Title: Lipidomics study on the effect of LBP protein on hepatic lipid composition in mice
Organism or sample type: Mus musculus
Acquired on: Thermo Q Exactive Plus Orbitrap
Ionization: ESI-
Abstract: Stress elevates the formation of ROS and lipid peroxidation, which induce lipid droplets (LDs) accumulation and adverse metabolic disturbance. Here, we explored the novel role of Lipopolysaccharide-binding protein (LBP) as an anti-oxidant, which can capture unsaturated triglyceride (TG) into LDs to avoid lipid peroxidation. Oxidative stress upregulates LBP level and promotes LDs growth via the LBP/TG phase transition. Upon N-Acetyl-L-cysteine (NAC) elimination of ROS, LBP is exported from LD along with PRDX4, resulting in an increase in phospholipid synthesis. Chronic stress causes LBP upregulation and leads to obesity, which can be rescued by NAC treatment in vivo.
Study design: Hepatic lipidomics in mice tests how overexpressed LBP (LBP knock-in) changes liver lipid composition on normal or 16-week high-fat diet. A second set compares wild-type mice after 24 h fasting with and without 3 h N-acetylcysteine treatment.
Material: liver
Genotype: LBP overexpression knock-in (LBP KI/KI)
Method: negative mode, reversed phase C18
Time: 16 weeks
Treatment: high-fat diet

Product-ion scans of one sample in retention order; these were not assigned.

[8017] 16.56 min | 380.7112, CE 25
126.903 | 100%; 226.818 | 19%; 226.842 | 7%;
380.711 | 48%

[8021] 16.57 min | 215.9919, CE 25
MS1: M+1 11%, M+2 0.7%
125.871 | 1%; 144.007 | 2%; 157.861 | 1%;
215.991 | 100%

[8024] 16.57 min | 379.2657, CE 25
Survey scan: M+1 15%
81.734 | 3%; 94.407 | 5%; 98.263 | 4%;
174.954 | 100%; 227.760 | 7%; 229.524 | 4%;
242.941 | 14%; 301.540 | 8%

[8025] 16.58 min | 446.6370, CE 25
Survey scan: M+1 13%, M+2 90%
126.903 | 100%; 140.132 | 6%; 152.889 | 7%;
171.107 | 6%; 174.954 | 13%; 242.940 | 7%;
295.783 | 7%

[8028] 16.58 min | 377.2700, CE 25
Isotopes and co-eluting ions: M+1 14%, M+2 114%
94.131 | 46%; 150.934 | 44%; 230.997 | 100%;
279.110 | 59%; 309.172 | 50%; 318.798 | 56%

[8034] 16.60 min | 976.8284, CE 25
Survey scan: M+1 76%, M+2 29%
101.963 | 6%; 110.934 | 7%; 228.180 | 5%;
229.193 | 7%; 283.240 | 38%; 327.230 | 100%;
331.789 | 5%; 354.343 | 5%; 373.842 | 5%;
397.435 | 5%

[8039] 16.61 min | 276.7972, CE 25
126.903 | 38%; 276.797 | 100%

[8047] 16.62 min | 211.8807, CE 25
126.903 | 100%; 211.881 | 24%

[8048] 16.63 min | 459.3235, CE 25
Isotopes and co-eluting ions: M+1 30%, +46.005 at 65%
76.925 | 3%; 229.084 | 5%; 235.941 | 3%;
459.324 | 100%

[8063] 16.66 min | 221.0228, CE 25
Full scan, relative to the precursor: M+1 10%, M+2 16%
108.045 | 5%; 133.044 | 14%; 177.033 | 100%;
221.024 | 93%

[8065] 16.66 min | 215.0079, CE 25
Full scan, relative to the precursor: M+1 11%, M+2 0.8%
215.008 | 100%; 215.047 | 1%; 215.057 | 1%

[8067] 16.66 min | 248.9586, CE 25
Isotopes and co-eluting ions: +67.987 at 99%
112.984 | 100%

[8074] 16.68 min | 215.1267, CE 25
215.008 | 100%; 215.047 | 1%; 215.057 | 1%

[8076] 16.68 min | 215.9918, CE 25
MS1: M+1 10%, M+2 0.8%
125.871 | 1%; 144.007 | 2%; 157.861 | 1%;
172.002 | 1%; 215.992 | 100%

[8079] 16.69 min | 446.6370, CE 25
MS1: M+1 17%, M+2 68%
78.919 | 4%; 110.930 | 4%; 126.903 | 100%;
153.070 | 4%; 174.954 | 5%; 225.118 | 4%;
396.092 | 5%

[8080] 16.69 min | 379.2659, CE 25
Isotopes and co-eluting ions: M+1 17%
77.394 | 4%; 81.177 | 4%; 133.632 | 4%;
174.954 | 100%; 228.450 | 7%; 242.942 | 12%;
257.863 | 4%; 296.523 | 4%; 301.530 | 6%

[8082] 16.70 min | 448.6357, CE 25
101.153 | 4%; 111.705 | 4%; 126.903 | 42%;
158.411 | 6%; 230.460 | 5%; 448.635 | 100%

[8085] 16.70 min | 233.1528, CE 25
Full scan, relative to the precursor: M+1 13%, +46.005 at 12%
97.064 | 18%; 99.924 | 4%; 100.924 | 8%;
115.919 | 4%; 116.919 | 7%; 159.064 | 32%;
164.925 | 5%; 176.940 | 7%; 188.941 | 15%;
233.153 | 100%

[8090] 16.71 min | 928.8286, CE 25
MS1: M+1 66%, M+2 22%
128.878 | 8%; 147.044 | 8%; 253.216 | 43%;
255.231 | 100%; 281.247 | 59%

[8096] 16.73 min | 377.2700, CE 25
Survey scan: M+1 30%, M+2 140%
110.927 | 100%; 165.961 | 74%; 168.024 | 69%;
198.206 | 66%; 221.049 | 66%; 309.670 | 74%

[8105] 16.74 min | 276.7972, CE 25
81.877 | 3%; 126.903 | 36%; 209.082 | 3%;
276.797 | 100%

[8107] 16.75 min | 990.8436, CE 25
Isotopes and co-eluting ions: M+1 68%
283.241 | 38%; 327.232 | 100%; 710.488 | 30%

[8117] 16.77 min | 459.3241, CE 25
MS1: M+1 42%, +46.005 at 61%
208.113 | 3%; 256.267 | 3%; 301.554 | 13%;
459.323 | 100%

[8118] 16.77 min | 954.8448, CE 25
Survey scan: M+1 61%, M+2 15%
87.079 | 42%; 98.104 | 50%; 255.761 | 44%;
279.232 | 100%; 281.925 | 52%; 365.341 | 56%;
594.192 | 50%

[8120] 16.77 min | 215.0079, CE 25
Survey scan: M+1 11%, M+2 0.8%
215.008 | 100%; 215.047 | 1%; 215.057 | 1%;
215.127 | 1%

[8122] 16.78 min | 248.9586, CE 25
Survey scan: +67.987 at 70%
112.984 | 100%

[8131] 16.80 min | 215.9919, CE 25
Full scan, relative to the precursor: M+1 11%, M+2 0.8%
125.871 | 1%; 144.007 | 2%; 157.861 | 1%;
215.991 | 100%

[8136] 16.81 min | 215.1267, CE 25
214.958 | 1%; 215.008 | 100%; 215.056 | 1%

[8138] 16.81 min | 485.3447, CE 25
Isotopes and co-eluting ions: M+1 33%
78.108 | 14%; 111.080 | 100%; 173.080 | 50%;
229.106 | 50%; 247.116 | 49%; 255.231 | 100%;
343.786 | 15%; 485.345 | 27%

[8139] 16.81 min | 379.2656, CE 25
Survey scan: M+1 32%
93.155 | 12%; 99.826 | 15%; 170.967 | 11%;
174.954 | 100%; 229.350 | 23%; 242.939 | 14%

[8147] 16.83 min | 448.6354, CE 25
110.945 | 5%; 126.903 | 51%; 227.542 | 9%;
232.673 | 4%; 296.504 | 4%; 301.539 | 9%;
448.636 | 100%

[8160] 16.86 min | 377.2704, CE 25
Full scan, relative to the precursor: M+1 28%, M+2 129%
86.513 | 64%; 109.838 | 67%; 132.325 | 60%;
202.927 | 85%; 228.738 | 100%; 228.759 | 88%;
245.632 | 69%; 301.548 | 90%

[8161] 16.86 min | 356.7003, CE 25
126.903 | 74%; 154.531 | 4%; 156.255 | 5%;
228.451 | 7%; 301.543 | 10%; 356.700 | 100%

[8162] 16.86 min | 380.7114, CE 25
81.902 | 8%; 110.933 | 9%; 126.903 | 100%;
380.711 | 64%

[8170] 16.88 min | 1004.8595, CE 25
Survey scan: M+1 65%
91.915 | 7%; 119.066 | 8%; 230.275 | 9%;
259.203 | 10%; 283.241 | 21%; 303.078 | 8%;
327.231 | 100%; 357.945 | 10%; 536.540 | 9%;
731.427 | 11%

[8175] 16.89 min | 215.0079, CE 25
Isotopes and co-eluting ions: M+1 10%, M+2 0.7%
214.959 | 1%; 215.008 | 100%; 215.047 | 1%;
215.057 | 1%

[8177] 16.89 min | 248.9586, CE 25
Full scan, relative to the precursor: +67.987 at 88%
112.984 | 100%

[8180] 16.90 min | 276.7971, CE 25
126.903 | 35%; 209.078 | 1%; 276.797 | 100%

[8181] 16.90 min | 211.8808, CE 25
126.903 | 100%; 211.881 | 24%

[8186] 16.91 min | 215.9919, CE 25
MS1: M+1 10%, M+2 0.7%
125.872 | 1%; 144.007 | 2%; 157.862 | 1%;
172.002 | 1%; 215.992 | 100%

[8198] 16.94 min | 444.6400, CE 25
113.023 | 4%; 126.903 | 100%; 411.774 | 3%

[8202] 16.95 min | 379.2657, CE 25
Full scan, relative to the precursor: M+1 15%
110.929 | 5%; 146.957 | 4%; 174.954 | 100%;
242.941 | 16%; 301.961 | 4%

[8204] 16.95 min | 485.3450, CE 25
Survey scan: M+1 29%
83.049 | 20%; 111.080 | 84%; 139.924 | 10%;
173.080 | 33%; 188.197 | 10%; 229.105 | 45%;
247.117 | 46%; 255.231 | 100%; 331.711 | 10%;
485.344 | 45%

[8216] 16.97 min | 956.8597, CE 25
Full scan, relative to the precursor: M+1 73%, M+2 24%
138.858 | 4%; 168.057 | 4%; 175.870 | 3%;
194.823 | 3%; 281.246 | 100%; 283.263 | 4%;
373.872 | 4%; 430.039 | 3%

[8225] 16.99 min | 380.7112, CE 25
126.903 | 100%; 301.535 | 7%; 336.551 | 5%;
380.711 | 67%

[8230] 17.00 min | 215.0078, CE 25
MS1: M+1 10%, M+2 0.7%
214.960 | 1%; 214.969 | 1%; 215.008 | 100%;
215.047 | 1%; 215.057 | 1%

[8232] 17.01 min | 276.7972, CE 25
126.903 | 38%; 276.797 | 100%

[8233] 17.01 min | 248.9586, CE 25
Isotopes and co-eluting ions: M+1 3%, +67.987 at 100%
112.984 | 100%

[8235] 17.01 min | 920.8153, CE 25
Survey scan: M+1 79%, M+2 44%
75.031 | 26%; 117.971 | 24%; 230.768 | 38%;
240.243 | 27%; 332.982 | 27%; 632.425 | 26%;
742.601 | 100%; 874.703 | 41%

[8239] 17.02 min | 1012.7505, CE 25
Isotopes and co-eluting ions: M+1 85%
84.874 | 13%; 126.903 | 100%; 312.715 | 15%;
604.331 | 16%; 870.764 | 20%

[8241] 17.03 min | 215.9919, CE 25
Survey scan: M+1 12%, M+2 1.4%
125.871 | 1%; 144.007 | 2%; 157.861 | 1%;
215.992 | 100%

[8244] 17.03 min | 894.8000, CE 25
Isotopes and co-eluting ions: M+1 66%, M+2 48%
77.097 | 84%; 220.904 | 90%; 462.284 | 100%;
554.561 | 95%

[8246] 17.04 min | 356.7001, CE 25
98.272 | 6%; 109.003 | 6%; 126.903 | 78%;
157.790 | 6%; 228.485 | 9%; 301.548 | 8%;
356.700 | 100%

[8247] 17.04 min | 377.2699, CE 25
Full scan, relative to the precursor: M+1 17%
110.940 | 38%; 226.825 | 100%; 276.704 | 30%;
301.543 | 68%

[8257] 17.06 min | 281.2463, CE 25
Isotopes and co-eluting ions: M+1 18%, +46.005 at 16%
112.146 | 2%; 219.174 | 2%; 234.931 | 9%;
281.246 | 100%

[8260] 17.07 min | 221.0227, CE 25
103.130 | 5%; 133.005 | 5%; 133.044 | 16%;
177.033 | 94%; 221.023 | 100%

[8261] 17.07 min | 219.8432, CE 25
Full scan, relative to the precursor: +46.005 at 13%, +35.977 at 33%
160.840 | 7%; 206.082 | 3%; 219.843 | 100%

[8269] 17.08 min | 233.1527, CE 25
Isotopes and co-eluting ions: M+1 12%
97.064 | 16%; 100.924 | 3%; 115.919 | 3%;
116.919 | 4%; 145.921 | 3%; 159.065 | 31%;
176.941 | 4%; 187.935 | 3%; 188.940 | 8%;
233.153 | 100%

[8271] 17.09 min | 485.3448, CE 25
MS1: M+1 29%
110.933 | 14%; 111.080 | 89%; 173.080 | 43%;
229.106 | 47%; 229.808 | 24%; 247.117 | 65%;
255.231 | 100%; 391.146 | 15%; 485.345 | 42%

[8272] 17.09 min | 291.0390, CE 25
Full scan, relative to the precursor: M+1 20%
97.904 | 3%; 291.039 | 100%

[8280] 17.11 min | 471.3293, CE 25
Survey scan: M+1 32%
97.064 | 100%; 113.023 | 25%; 153.921 | 21%;
159.064 | 48%; 215.090 | 49%; 228.270 | 32%;
233.100 | 40%; 255.231 | 99%; 377.106 | 24%;
471.329 | 83%

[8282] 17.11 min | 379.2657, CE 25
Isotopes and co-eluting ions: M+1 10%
98.985 | 8%; 138.826 | 8%; 174.954 | 100%;
248.293 | 9%; 330.948 | 7%

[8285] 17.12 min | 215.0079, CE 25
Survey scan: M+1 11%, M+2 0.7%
215.008 | 100%; 215.047 | 1%; 215.057 | 1%

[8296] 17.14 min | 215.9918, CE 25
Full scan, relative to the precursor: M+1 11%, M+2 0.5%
125.872 | 1%; 144.007 | 2%; 157.861 | 1%;
215.992 | 100%

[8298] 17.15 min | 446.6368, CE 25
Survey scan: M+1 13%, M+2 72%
110.939 | 4%; 117.993 | 3%; 126.903 | 100%;
174.955 | 5%

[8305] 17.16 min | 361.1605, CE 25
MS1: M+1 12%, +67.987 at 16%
75.091 | 17%; 145.064 | 15%; 221.152 | 52%;
236.103 | 100%; 293.176 | 83%

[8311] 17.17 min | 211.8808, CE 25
126.903 | 100%; 211.880 | 21%

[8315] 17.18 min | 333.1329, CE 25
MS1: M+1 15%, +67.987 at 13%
112.984 | 5%; 230.010 | 4%; 265.146 | 100%

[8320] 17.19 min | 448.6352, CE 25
126.903 | 100%; 138.998 | 6%; 216.249 | 7%;
230.131 | 6%; 333.139 | 7%; 366.850 | 6%;
429.729 | 7%

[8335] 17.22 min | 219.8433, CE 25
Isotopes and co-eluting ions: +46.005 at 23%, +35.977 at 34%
124.033 | 2%; 124.942 | 2%; 129.865 | 3%;
144.893 | 2%; 160.840 | 7%; 161.855 | 3%;
219.843 | 100%

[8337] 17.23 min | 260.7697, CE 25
81.061 | 4%; 94.018 | 3%; 125.095 | 17%;
126.903 | 100%; 157.799 | 3%; 187.095 | 32%;
260.770 | 89%

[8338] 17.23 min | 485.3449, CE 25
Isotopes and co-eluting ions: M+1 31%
83.048 | 19%; 111.080 | 76%; 144.890 | 12%;
173.080 | 48%; 201.778 | 9%; 229.106 | 51%;
247.117 | 47%; 255.231 | 100%; 485.349 | 48%

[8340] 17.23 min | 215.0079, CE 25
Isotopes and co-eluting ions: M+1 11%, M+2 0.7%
214.959 | 1%; 215.008 | 100%; 215.056 | 1%;
215.127 | 1%

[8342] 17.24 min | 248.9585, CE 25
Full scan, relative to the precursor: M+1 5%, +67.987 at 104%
112.984 | 100%; 136.908 | 3%; 154.972 | 3%

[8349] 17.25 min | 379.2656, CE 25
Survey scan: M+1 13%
78.665 | 4%; 80.406 | 4%; 98.263 | 4%;
126.904 | 4%; 174.496 | 4%; 174.954 | 100%;
231.555 | 6%; 242.941 | 17%

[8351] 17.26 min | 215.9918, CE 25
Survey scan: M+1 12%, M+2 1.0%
125.871 | 2%; 144.007 | 2%; 157.861 | 2%;
215.992 | 100%

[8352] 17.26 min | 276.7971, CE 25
126.903 | 41%; 276.797 | 100%

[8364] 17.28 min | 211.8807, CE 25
126.903 | 100%; 211.881 | 23%

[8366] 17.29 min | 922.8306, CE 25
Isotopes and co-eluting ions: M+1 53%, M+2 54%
106.925 | 81%; 225.134 | 94%; 303.828 | 90%;
358.265 | 90%; 457.071 | 83%; 530.877 | 90%;
645.866 | 89%; 744.585 | 100%

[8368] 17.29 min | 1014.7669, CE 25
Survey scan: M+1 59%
126.903 | 100%; 351.920 | 12%; 448.095 | 12%;
960.331 | 12%

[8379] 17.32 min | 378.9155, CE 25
101.130 | 8%; 165.130 | 8%; 173.035 | 8%;
174.954 | 100%; 184.148 | 11%; 199.244 | 8%;
229.176 | 9%; 230.012 | 13%; 242.944 | 9%;
247.125 | 9%

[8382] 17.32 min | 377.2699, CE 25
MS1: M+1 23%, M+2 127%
98.263 | 93%; 110.930 | 100%; 111.198 | 91%;
171.179 | 82%; 181.322 | 81%; 231.558 | 99%

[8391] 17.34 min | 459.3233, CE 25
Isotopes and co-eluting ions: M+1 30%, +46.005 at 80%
79.626 | 2%; 100.031 | 3%; 241.867 | 3%;
301.533 | 3%; 459.323 | 100%

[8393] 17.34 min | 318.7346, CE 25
126.903 | 8%; 181.897 | 4%; 202.887 | 4%;
318.735 | 100%

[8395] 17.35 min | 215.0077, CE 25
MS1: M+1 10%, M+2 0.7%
214.959 | 1%; 215.008 | 100%; 215.047 | 1%;
215.057 | 1%; 215.070 | 1%

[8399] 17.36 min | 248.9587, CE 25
112.984 | 100%

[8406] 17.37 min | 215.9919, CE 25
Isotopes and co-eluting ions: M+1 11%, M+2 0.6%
125.871 | 2%; 144.007 | 2%; 157.861 | 2%;
215.991 | 100%

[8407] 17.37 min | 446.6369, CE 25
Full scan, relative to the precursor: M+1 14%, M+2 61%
126.903 | 100%; 144.892 | 4%; 174.953 | 6%

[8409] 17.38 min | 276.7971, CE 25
126.903 | 37%; 276.797 | 100%

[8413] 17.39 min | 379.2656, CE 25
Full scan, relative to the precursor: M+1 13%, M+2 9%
92.135 | 5%; 96.689 | 5%; 174.954 | 100%;
182.669 | 6%; 186.723 | 5%; 228.271 | 10%;
242.942 | 11%; 284.580 | 6%; 289.532 | 6%;
301.541 | 10%

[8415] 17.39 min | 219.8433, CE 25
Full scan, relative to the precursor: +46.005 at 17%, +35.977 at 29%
94.119 | 1%; 129.865 | 2%; 160.840 | 7%;
161.855 | 3%; 166.029 | 1%; 168.052 | 2%;
205.020 | 1%; 219.843 | 100%

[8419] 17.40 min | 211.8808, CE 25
126.903 | 100%; 211.881 | 24%

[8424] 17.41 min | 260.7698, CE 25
110.938 | 4%; 125.095 | 16%; 126.903 | 100%;
187.095 | 39%; 197.233 | 3%; 229.089 | 5%;
260.770 | 80%

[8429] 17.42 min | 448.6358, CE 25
126.326 | 2%; 126.903 | 50%; 227.327 | 3%;
239.374 | 2%; 301.545 | 4%; 448.636 | 100%

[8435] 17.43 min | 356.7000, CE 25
126.903 | 67%; 356.700 | 100%

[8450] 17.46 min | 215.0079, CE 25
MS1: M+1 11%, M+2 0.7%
214.958 | 1%; 215.008 | 100%

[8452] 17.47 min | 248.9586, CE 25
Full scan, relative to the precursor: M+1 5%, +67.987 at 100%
112.984 | 100%; 136.908 | 3%

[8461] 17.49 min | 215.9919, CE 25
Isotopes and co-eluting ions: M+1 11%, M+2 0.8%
125.871 | 2%; 144.007 | 2%; 157.861 | 2%;
215.991 | 100%

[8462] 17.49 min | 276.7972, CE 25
126.903 | 41%; 276.797 | 100%

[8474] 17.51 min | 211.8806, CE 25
126.903 | 100%; 211.881 | 22%

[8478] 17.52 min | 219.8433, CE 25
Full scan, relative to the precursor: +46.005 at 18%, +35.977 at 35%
102.982 | 1%; 129.866 | 2%; 144.886 | 1%;
160.840 | 10%; 161.855 | 3%; 168.041 | 1%;
170.844 | 2%; 197.222 | 1%; 219.843 | 100%

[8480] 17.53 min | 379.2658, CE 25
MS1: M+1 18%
144.898 | 4%; 174.954 | 100%; 184.861 | 6%;
197.207 | 4%; 242.942 | 12%; 311.167 | 5%

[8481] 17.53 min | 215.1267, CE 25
214.960 | 1%; 215.008 | 100%; 215.047 | 1%;
215.057 | 1%

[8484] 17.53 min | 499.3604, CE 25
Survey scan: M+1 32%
97.064 | 6%; 125.095 | 86%; 126.902 | 8%;
187.095 | 45%; 227.744 | 11%; 243.121 | 41%;
255.231 | 100%; 261.132 | 48%; 499.364 | 54%

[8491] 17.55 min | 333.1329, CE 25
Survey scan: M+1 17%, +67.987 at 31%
112.984 | 4%; 265.146 | 100%

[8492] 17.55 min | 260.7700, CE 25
125.095 | 15%; 126.903 | 100%; 187.096 | 25%;
260.770 | 75%

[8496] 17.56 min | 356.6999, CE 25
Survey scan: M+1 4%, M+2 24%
126.903 | 65%; 144.902 | 3%; 310.905 | 4%;
356.700 | 100%

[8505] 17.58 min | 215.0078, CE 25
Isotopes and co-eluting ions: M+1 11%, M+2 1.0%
214.959 | 1%; 214.969 | 1%; 215.008 | 100%;
215.047 | 1%; 215.057 | 1%

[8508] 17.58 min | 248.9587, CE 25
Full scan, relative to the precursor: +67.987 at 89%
112.984 | 100%; 136.908 | 3%; 154.972 | 10%

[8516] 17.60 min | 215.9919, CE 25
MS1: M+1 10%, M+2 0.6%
125.871 | 2%; 144.007 | 2%; 157.861 | 2%;
215.991 | 100%

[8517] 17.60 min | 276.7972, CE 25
126.903 | 39%; 276.797 | 100%

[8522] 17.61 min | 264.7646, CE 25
96.958 | 21%; 126.903 | 100%; 220.811 | 5%;
230.005 | 4%; 264.764 | 71%

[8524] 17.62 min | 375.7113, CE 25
142.841 | 10%; 144.892 | 10%; 183.911 | 10%;
375.711 | 100%

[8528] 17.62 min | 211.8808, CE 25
126.903 | 100%; 211.881 | 23%

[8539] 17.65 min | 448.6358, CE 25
126.903 | 100%

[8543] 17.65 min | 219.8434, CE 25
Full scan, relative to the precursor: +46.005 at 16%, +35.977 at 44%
110.929 | 1%; 125.031 | 1%; 129.865 | 3%;
160.840 | 12%; 161.856 | 3%; 219.843 | 100%

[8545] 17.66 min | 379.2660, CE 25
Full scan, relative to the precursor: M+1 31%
146.959 | 6%; 149.887 | 5%; 163.137 | 5%;
174.954 | 100%; 184.861 | 17%; 242.942 | 14%

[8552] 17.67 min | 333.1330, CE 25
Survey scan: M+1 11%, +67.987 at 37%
112.984 | 3%; 265.146 | 100%
